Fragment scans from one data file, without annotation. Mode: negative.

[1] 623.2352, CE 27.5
59.0125; 13,
71.0126; 5,
83.0125; 3,
101.0231; 3,
123.0441; 15,
137.0234; 43,
139.0391; 3,
151.0392; 42,
152.0470; 44,
161.0961; 3,
167.0708; 5,
177.0181; 3,
178.0263; 8,
187.1119; 4,
189.0916; 3,
193.0501; 8,
195.0293; 6,
196.0370; 100,
197.0412; 5,
211.0606; 37,
358.0909; 6,
373.1139; 38,
375.2755; 7,
411.1651; 3,
561.2347; 6,
563.2137; 7,
579.3379; 4,
623.2348; 73

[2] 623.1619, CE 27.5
59.0125; 36,
71.0126; 17,
73.0283; 6,
85.0282; 8,
89.0234; 7,
91.0178; 17,
99.0078; 7,
101.0231; 10,
109.0284; 64,
113.0233; 10,
119.0492; 12,
123.0438; 6,
125.0235; 5,
135.0078; 27,
135.0442; 9,
137.0235; 9,
147.0445; 11,
149.0235; 5,
151.0391; 7,
153.0185; 22,
161.0601; 5,
165.0551; 20,
166.0581; 8,
375.2743; 8,
471.1143; 100,
472.1173; 7,
563.3071; 7,
581.3157; 5

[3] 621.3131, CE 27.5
59.0125; 56,
69.0331; 5,
71.0125; 32,
73.0282; 12,
85.0282; 8,
87.0074; 6,
89.0231; 34,
97.0281; 5,
99.0076; 22,
101.0232; 27,
113.0233; 13,
119.0341; 8,
119.0489; 7,
125.0232; 9,
149.0442; 7,
161.0444; 6,
171.1020; 6,
191.0556; 7,
195.1385; 13,
205.1229; 11,
223.1336; 100,
224.1369; 6,
355.2486; 7,
373.2594; 99,
374.2618; 10,
397.1352; 49,
415.1457; 29,
577.3231; 13

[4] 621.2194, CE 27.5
59.0125; 100,
71.0126; 57,
72.9920; 7,
73.0283; 11,
83.0128; 9,
85.0283; 20,
89.0232; 51,
96.9589; 7,
99.0077; 6,
101.0232; 37,
113.0234; 34,
119.0340; 21,
119.0490; 11,
125.0233; 7,
137.0232; 9,
143.0338; 7,
151.0027; 23,
161.0446; 11,
166.0264; 20,
179.0558; 8,
181.0498; 31,
271.0603; 7,
387.1036; 8,
399.2357; 7,
417.1556; 51,
417.2416; 8,
561.2906; 35,
579.3023; 51

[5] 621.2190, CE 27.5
59.0125; 5,
109.0284; 2,
123.0079; 3,
125.0242; 1,
137.0233; 13,
149.0236; 2,
151.0028; 24,
151.0390; 2,
152.0476; 3,
165.0191; 2,
166.0263; 69,
167.0334; 3,
177.0182; 4,
179.0343; 2,
181.0500; 83,
182.0536; 4,
183.0071; 1,
190.0620; 2,
191.0351; 1,
193.0495; 1,
207.0654; 2,
359.1145; 2,
387.1084; 13,
388.1109; 1,
402.1338; 8,
417.1555; 100,
418.1598; 11,
607.4614; 1

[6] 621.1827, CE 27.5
59.0125; 22,
71.0126; 14,
73.0282; 8,
83.0240; 4,
85.0281; 8,
89.0232; 5,
93.0334; 5,
96.9589; 7,
99.0075; 4,
101.0235; 8,
109.0286; 5,
113.0232; 7,
119.0492; 79,
121.0285; 100,
122.0319; 3,
125.0236; 9,
135.0443; 25,
137.0236; 4,
191.0553; 3,
193.0508; 3,
201.1124; 7,
241.0868; 38,
373.2601; 9,
457.1338; 8,
535.1816; 10,
577.1909; 24,
577.3218; 9,
578.1944; 5

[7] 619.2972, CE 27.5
59.0126; 14,
71.0126; 4,
73.0280; 3,
85.0284; 2,
93.0698; 1,
96.9590; 2,
101.0233; 3,
113.0232; 2,
125.0960; 3,
128.0355; 1,
153.0908; 1,
155.1066; 2,
171.1017; 9,
185.1168; 1,
227.1290; 1,
248.0501; 1,
249.0593; 4,
341.2332; 6,
353.2331; 6,
355.1011; 2,
356.1103; 2,
371.1368; 6,
371.2437; 100,
372.2474; 12,
413.2535; 2,
448.2375; 1,
533.1882; 5,
575.3079; 2

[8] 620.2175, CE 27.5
59.0125; 10,
119.0491; 11,
139.9929; 16,
191.9879; 5,
192.9956; 9,
204.9958; 19,
206.0034; 11,
207.0479; 24,
208.0552; 8,
209.0630; 5,
221.0635; 11,
235.0431; 7,
236.0509; 38,
237.0584; 21,
248.0511; 37,
249.0587; 85,
250.0635; 9,
251.0745; 12,
355.1008; 24,
356.1084; 58,
357.1121; 6,
371.1321; 100,
372.1344; 13,
373.2593; 16,
518.1611; 17,
533.1850; 67,
534.1887; 9,
577.3210; 7

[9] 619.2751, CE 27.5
59.0125; 14,
71.0126; 11,
73.0283; 5,
75.0075; 11,
83.0127; 1,
83.0490; 4,
85.0282; 4,
89.0233; 3,
93.0331; 1,
99.0076; 6,
101.0233; 5,
113.0234; 7,
119.0492; 67,
120.0524; 2,
125.0230; 1,
131.0339; 1,
132.0571; 1,
151.1119; 13,
161.0447; 5,
177.1275; 3,
214.0991; 2,
215.1064; 1,
283.1703; 100,
284.1738; 8,
577.2654; 15,
578.2700; 2,
619.2750; 13

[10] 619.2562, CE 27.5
389.1533; 1,
401.1410; 3,
402.1441; 1,
415.1573; 4,
416.1640; 13,
416.2141; 1,
417.1684; 1,
429.1752; 1,
430.1789; 3,
431.1878; 2,
444.1614; 1,
458.1745; 2,
459.1827; 100,
460.1860; 14,
473.1986; 15,
474.2033; 6,
501.1950; 2,
503.1720; 3,
517.1856; 2,
518.1177; 1,
518.1962; 43,
519.1967; 7,
532.2109; 9,
533.2193; 98,
534.2217; 14,
587.2299; 7,
588.2352; 1,
619.2562; 61

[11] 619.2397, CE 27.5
59.0126; 11,
71.0125; 6,
85.0283; 1,
89.0232; 5,
96.9588; 1,
101.0231; 2,
107.0491; 5,
109.0284; 2,
113.0232; 2,
119.0493; 2,
134.0362; 4,
135.0442; 100,
136.0474; 3,
137.0235; 2,
147.0442; 2,
166.0265; 2,
171.1020; 2,
173.0601; 2,
177.0913; 4,
185.0602; 2,
189.0914; 90,
190.0949; 6,
203.1073; 6,
325.1446; 38,
326.1473; 4,
469.1858; 2,
487.1971; 11,
619.2388; 43

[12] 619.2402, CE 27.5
59.0125; 25,
69.8987; 8,
71.0125; 14,
89.0231; 6,
91.0541; 11,
96.9589; 27,
99.0076; 12,
101.0232; 6,
108.0204; 6,
109.0285; 11,
119.0489; 10,
121.0284; 61,
134.0362; 17,
135.0442; 100,
147.0443; 22,
148.0519; 7,
177.0911; 17,
189.0914; 59,
203.1072; 76,
205.0864; 22,
215.1073; 12,
219.1023; 12,
325.1447; 31,
355.1550; 7,
415.1250; 14,
429.1403; 31,
575.3101; 9,
619.2391; 87

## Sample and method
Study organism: Artocarpus heterophyllus
Acquired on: Q Exactive
Study: Reference metabolome of Artocarpus heterophyllus, several tissues, redundant spectra removed
